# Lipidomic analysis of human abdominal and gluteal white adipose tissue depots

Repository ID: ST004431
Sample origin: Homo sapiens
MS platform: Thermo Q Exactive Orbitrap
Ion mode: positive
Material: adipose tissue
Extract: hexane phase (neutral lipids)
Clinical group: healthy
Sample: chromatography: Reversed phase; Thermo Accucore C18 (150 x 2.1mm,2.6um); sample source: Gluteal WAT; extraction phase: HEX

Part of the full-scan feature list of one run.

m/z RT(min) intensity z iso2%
450.3590 28.40 1.2e5 - -
342.8696 28.45 3.1e5 - -
647.3854 28.45 1.5e5 - -
495.8354 28.45 1.4e5 - -
274.8820 28.45 1.2e5 - -
592.5428 28.45 1.1e5 - -
263.1650 28.45 9.5e4 - -
388.2554 28.49 9.8e4 - -
754.6558 28.49 9.5e4 - -
773.2769 28.49 8.9e4 - -
325.2380 28.49 8.9e4 - -
268.2125 28.63 1.5e5 - -
497.8324 28.63 1.0e5 - -
896.7209 28.63 1.0e5 - -
869.6993 28.63 9.4e4 - -
656.5836 28.63 9.0e4 - -
351.2536 28.63 8.6e4 - -
371.3275 28.63 8.3e4 - -
330.0093 28.67 1.7e5 - -
275.2014 28.67 8.5e4 - -
894.8064 28.67 8.2e4 - -
711.5986 28.67 7.3e4 - -
644.4957 28.76 1.3e5 - -
919.8159 28.76 9.7e4 - -
556.4949 28.76 9.2e4 - -
312.2259 28.76 8.7e4 - -
341.2332 28.76 8.2e4 - -
614.4843 28.80 2.6e5 - -
655.3373 28.80 9.7e4 - -
337.2167 28.80 9.0e4 - -
402.8255 28.89 2.0e5 - -
411.1732 28.89 1.8e5 - -
538.8011 28.89 1.5e5 - -
260.9497 28.89 8.8e4 - -
363.3115 28.94 9.4e4 - -
507.8611 28.98 9.2e4 - -
453.3992 28.98 8.5e4 - -
604.7917 29.07 1.3e5 - -
765.6455 29.07 1.1e5 - -
780.6717 29.07 1.0e5 - -
779.6614 29.07 9.0e4 - -
276.8793 29.07 8.2e4 - -
390.3228 29.11 1.1e5 - -
684.5792 29.11 8.9e4 - -
303.1587 29.11 8.2e4 - -
420.3336 29.11 8.0e4 - -
652.5536 29.11 7.8e4 - -
894.8067 29.16 8.5e4 - -
332.8407 29.16 8.4e4 - -
271.1898 29.16 8.2e4 - -
282.2800 29.20 8.4e4 - -
325.2380 29.20 8.0e4 - -
369.8888 29.24 2.2e5 - -
363.1726 29.33 1.0e5 - -
261.2220 29.33 9.0e4 - -
286.9079 29.33 8.9e4 - -
570.4383 29.33 7.8e4 - -
388.3434 29.38 1.6e5 - -
429.8446 29.38 1.2e5 - -
497.4259 29.38 9.9e4 - -
627.5411 29.38 9.0e4 - -
454.2941 29.38 8.8e4 - -
740.6772 29.38 8.0e4 - -
289.2745 29.42 1.4e5 - -
738.6627 29.42 9.0e4 - -
317.1159 29.42 7.7e4 - -
452.3232 29.47 8.1e5 - -
341.0945 29.47 8.9e4 - -
478.1797 29.47 8.9e4 - -
341.2331 29.47 8.3e4 - -
857.7569 29.51 1.3e5 - -
275.2013 29.55 9.3e4 - -
337.2168 29.60 9.3e4 - -
426.2195 29.60 7.1e4 - -
371.3276 29.69 9.2e4 - -
299.1476 29.69 7.9e4 - -
335.2575 29.73 8.3e4 - -
820.7801 29.77 9.3e4 - -
371.1021 29.77 8.3e4 - -
869.6988 29.86 9.3e4 - -
570.4384 29.86 7.8e4 - -
740.7666 29.91 1.1e5 - -
615.4873 29.91 8.7e4 - -
425.1355 29.91 8.4e4 - -
469.3943 29.95 1.1e5 - -
325.2009 29.95 9.6e4 - -
738.6625 29.95 9.1e4 - -
508.3863 29.95 8.8e4 - -
464.9129 29.95 8.6e4 - -
351.2534 29.95 8.3e4 - -
582.5112 30.00 9.4e4 - -
722.5952 30.04 9.1e4 - -
556.4950 30.04 8.1e4 - -
252.0509 30.08 1.2e5 - -
378.9016 30.08 9.2e4 - -
655.5726 30.13 9.8e4 - -
269.1753 30.13 9.6e4 - -
665.4624 30.13 8.5e4 - -
312.2260 30.13 8.4e4 - -
363.1726 30.13 8.0e4 - -
